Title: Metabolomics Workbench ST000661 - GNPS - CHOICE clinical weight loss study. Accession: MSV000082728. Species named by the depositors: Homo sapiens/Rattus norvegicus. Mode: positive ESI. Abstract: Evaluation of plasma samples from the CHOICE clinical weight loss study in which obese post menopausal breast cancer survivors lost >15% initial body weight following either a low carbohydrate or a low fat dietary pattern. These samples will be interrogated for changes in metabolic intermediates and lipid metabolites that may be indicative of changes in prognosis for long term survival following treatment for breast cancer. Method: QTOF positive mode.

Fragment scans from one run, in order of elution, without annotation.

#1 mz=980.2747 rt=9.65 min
big peaks [over 40%]: 980.2824,921.7504
mid-size peaks [10 to 40%]: 604.5408,503.1062,281.0522,429.0864,355.0698
small peaks [up to 10%]: 603.5317,822.6713,600.5342,221.0837,415.0403,341.0189,639.4977,601.5217,891.7083,868.7700,639.4828

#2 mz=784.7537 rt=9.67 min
big peaks [over 40%]: 784.7538
mid-size peaks [10 to 40%]: 264.2688,502.4981
small peaks [up to 10%]: 262.2538,481.4249,500.4792,561.4844,184.0735,575.5023,533.4555,519.4365,505.4218,782.2654,589.5146,491.4173,528.5109,280.2634,507.4473

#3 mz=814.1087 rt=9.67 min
big peaks [over 40%]: 519.4548,263.2586,531.5169,519.4420,184.0718,467.4070,620.0063,265.2772
mid-size peaks [10 to 40%]: 599.5063,262.2461,541.4106

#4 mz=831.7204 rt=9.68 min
big peaks [over 40%]: 831.7123,821.6653
mid-size peaks [10 to 40%]: 519.4440
small peaks [up to 10%]: 541.4236,813.7907,545.4626,621.4747,551.4673,599.5110,819.0659,621.5089,814.6725,814.6942,575.5026,59.0641,605.5501,533.4609,509.4437

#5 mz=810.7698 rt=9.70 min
big peaks [over 40%]: 810.7701,551.5023
mid-size peaks [10 to 40%]: 184.0729,523.4715,264.2675,530.5308
small peaks [up to 10%]: 262.2532,799.6809,537.4467,556.5501,502.4928,528.4157,551.5544,599.5003,528.5139,530.4257,610.5879,579.5518

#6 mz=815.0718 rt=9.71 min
big peaks [over 40%]: 603.0309,621.0378,427.0124,797.0617,575.4994
mid-size peaks [10 to 40%]: 815.0731,467.4111,625.5188,599.5053,517.4239,519.4427,810.6712,445.0291,541.4270,313.2591,184.0726
small peaks [up to 10%]: 543.4422,517.4405

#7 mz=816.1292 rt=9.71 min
big peaks [over 40%]: 519.4399,599.5031,799.6808
mid-size peaks [10 to 40%]: 517.4239,601.5208,521.4569,571.4747,545.4601
small peaks [up to 10%]: 573.4830,547.4667,604.0355,543.4421,781.6761,798.0586,621.0378,521.4788,184.0737,814.1234

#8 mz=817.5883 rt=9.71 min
big peaks [over 40%]: 520.4446,600.5073,519.4416,800.6846
mid-size peaks [10 to 40%]: 599.5034,518.4289,602.5225,522.4594,517.4258,521.4561,572.4753,546.4589
small peaks [up to 10%]: 548.4768,574.4912,601.5190,544.4429,782.6739,571.4713

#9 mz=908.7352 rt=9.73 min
big peaks [over 40%]: 891.7064,577.5200
mid-size peaks [10 to 40%]: 591.5352,635.5291,603.5312,897.7658,609.5093,611.4662,599.5098,897.6964,617.5455,607.4944,848.6878
small peaks [up to 10%]: 575.5012,897.7384,551.5084,579.5256,605.5512

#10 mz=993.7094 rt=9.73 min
big peaks [over 40%]: 195.0360,993.7198
mid-size peaks [10 to 40%]: 975.7911
small peaks [up to 10%]: 116.9682,905.7171,976.7836,849.6804,951.7593,627.5264,652.5404,905.6899,617.5208,648.5098,157.1411,159.0131,134.9797

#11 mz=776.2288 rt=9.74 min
big peaks [over 40%]: 521.4565,549.4858,467.4087,493.4214,495.4408
mid-size peaks [10 to 40%]: 577.5211,523.4706
small peaks [up to 10%]: 211.2083,265.2510,183.1743,547.7515,757.0350,237.2242,563.5020,247.2382,219.2131,491.8694,123.1197

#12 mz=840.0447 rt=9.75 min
big peaks [over 40%]: 822.6660,580.5311,579.5242
mid-size peaks [10 to 40%]: 578.5217,822.7189,552.4943,524.4718,566.4789,565.4841,551.5031,550.4901,523.4708,495.4338,603.5359,577.4977,627.9848,594.5148
small peaks [up to 10%]: 628.0161

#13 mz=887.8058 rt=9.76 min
big peaks [over 40%]: 576.5062,575.5020
mid-size peaks [10 to 40%]: 870.7245
small peaks [up to 10%]: 578.5209,614.4877,577.5156,613.4828,603.5273,852.7166,604.5359,590.4856,550.4958,313.2719,869.7899,602.5278,574.4921,549.4835,631.5327

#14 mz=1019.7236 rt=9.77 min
big peaks [over 40%]: 195.0361,1019.7236
mid-size peaks [10 to 40%]: 620.5350,578.5211,593.5145,594.5173,619.5331,592.5070
small peaks [up to 10%]: 580.5267,577.5154,116.9688,571.4727,579.5258,546.4689,619.5063,847.7121,981.6314,572.4792

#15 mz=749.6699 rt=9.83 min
big peaks [over 40%]: 749.6602,577.5170,467.4077,493.4248
mid-size peaks [10 to 40%]: 495.4417,549.4838
small peaks [up to 10%]: 521.4671,551.5120,265.2571,577.5591,467.4422,185.0733,229.1772,155.1439

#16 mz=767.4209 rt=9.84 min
big peaks [over 40%]: 493.4258,578.5225,494.4285,577.5205,467.4105,468.4140
mid-size peaks [10 to 40%]: 550.4888,522.4634,521.4589,549.4839,495.4431,496.4476
small peaks [up to 10%]: 466.4002,465.3929,606.5567,552.5084,524.4774,523.4772

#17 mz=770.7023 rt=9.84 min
big peaks [over 40%]: 770.7084
mid-size peaks [10 to 40%]: 496.4316,581.5421,495.4339,580.5275,470.4185,497.4421,469.4168,579.5285,553.4963
small peaks [up to 10%]: 494.4310,523.4684,471.4186,524.4716,578.5245,629.5267,627.5240,552.5025

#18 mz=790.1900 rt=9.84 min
big peaks [over 40%]: 771.6451,495.4489,493.4273,601.5332
mid-size peaks [10 to 40%]: 599.5014,266.2771,265.2726,264.2719
small peaks [up to 10%]: 281.2664

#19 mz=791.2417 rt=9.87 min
big peaks [over 40%]: 575.5087,519.4467,521.4548,493.4281,491.4141
mid-size peaks [10 to 40%]: 495.4448,547.4832,601.5232,495.4281,603.5344,547.4601
small peaks [up to 10%]: 601.5647,495.4805,183.1707

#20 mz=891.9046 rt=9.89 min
big peaks [over 40%]: 618.5198,578.5203,874.7556,592.5043,577.5210
mid-size peaks [10 to 40%]: 576.5098,603.5295,591.4918,617.5132,604.5427,575.4950,823.6880,874.7783,580.5321,602.5289,594.5165,600.5134,551.4971

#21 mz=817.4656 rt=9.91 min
big peaks [over 40%]: 601.5211,519.4424,521.4537
mid-size peaks [10 to 40%]: 520.4460,801.7001,545.4648,547.4741,600.5092,546.4856,800.6927,575.5065,573.4773,599.5045,632.5762,573.4971,522.4417,576.5133
small peaks [up to 10%]: 545.4379

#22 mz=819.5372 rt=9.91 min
big peaks [over 40%]: 522.4602,602.5229,521.4567,520.4448,519.4413,574.4913,601.5197,548.4761
mid-size peaks [10 to 40%]: 546.4607,576.5068,547.4726,802.7010,545.4567,573.4878,575.5038
small peaks [up to 10%]: 263.2372,784.6905,524.4772

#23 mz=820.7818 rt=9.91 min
big peaks [over 40%]: 522.4598,523.4627,521.4504,603.5259,520.4446,602.5226,575.4958,547.4649
mid-size peaks [10 to 40%]: 549.4785,574.4913,548.4755,577.5099,546.4601,803.7040,576.5062,519.4405,601.5194
small peaks [up to 10%]: 545.4577

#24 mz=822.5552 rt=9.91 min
big peaks [over 40%]: 523.4617,522.4578,521.4489,603.5244,524.4648,520.4418,575.4908,548.4686,549.4783,604.5285
mid-size peaks [10 to 40%]: 547.4648,602.5254,525.4657,577.5051,605.5366,576.5036,574.4946,546.4612

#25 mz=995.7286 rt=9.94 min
big peaks [over 40%]: 195.0351,995.7213
mid-size peaks [10 to 40%]: 648.5100,650.5202
small peaks [up to 10%]: 116.9684,674.5267,849.6823,875.6888,649.5352,978.7639,649.5045,647.5255,650.5509,313.2820,850.7254,978.8211,168.9798,673.5218

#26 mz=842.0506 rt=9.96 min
big peaks [over 40%]: 557.5677,812.6755,553.5034,264.2668,262.2486,547.4703,599.4973,560.5862,537.5065
mid-size peaks [10 to 40%]: 656.5815,265.2749,547.4803

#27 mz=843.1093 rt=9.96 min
big peaks [over 40%]: 495.4413,599.5068,825.7066,545.4570,547.4755,625.5194,569.4577
mid-size peaks [10 to 40%]: 575.5042,521.4527,523.4728,571.4717,603.5324,597.4901,549.4954,573.4954,597.5164,601.5219,827.7219

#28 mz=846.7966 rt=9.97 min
big peaks [over 40%]: 549.4788,548.4758,601.5110,829.7202,600.5079,547.4707
mid-size peaks [10 to 40%]: 575.4961,599.5029,574.4916,573.4821,546.4603
small peaks [up to 10%]: 550.4915,551.4943,572.4760,577.5091,603.5256,576.5078,811.7087

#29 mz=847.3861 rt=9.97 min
big peaks [over 40%]: 549.4792,548.4744,601.5093,600.5056,829.7207
mid-size peaks [10 to 40%]: 547.4713,550.4856,575.4917,599.5051,573.4826,574.4871,602.5200
small peaks [up to 10%]: 830.7191,577.5095,603.5270,551.4907,572.4746,546.4608

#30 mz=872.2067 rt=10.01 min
big peaks [over 40%]: 574.4909,600.5068,573.4875,854.7310
mid-size peaks [10 to 40%]: 599.5029,576.5063,598.4908,575.5024
small peaks [up to 10%]: 597.4872,572.4761,602.5203,836.7203,571.4714,263.2369,601.5195,261.2213,337.2733,868.9959
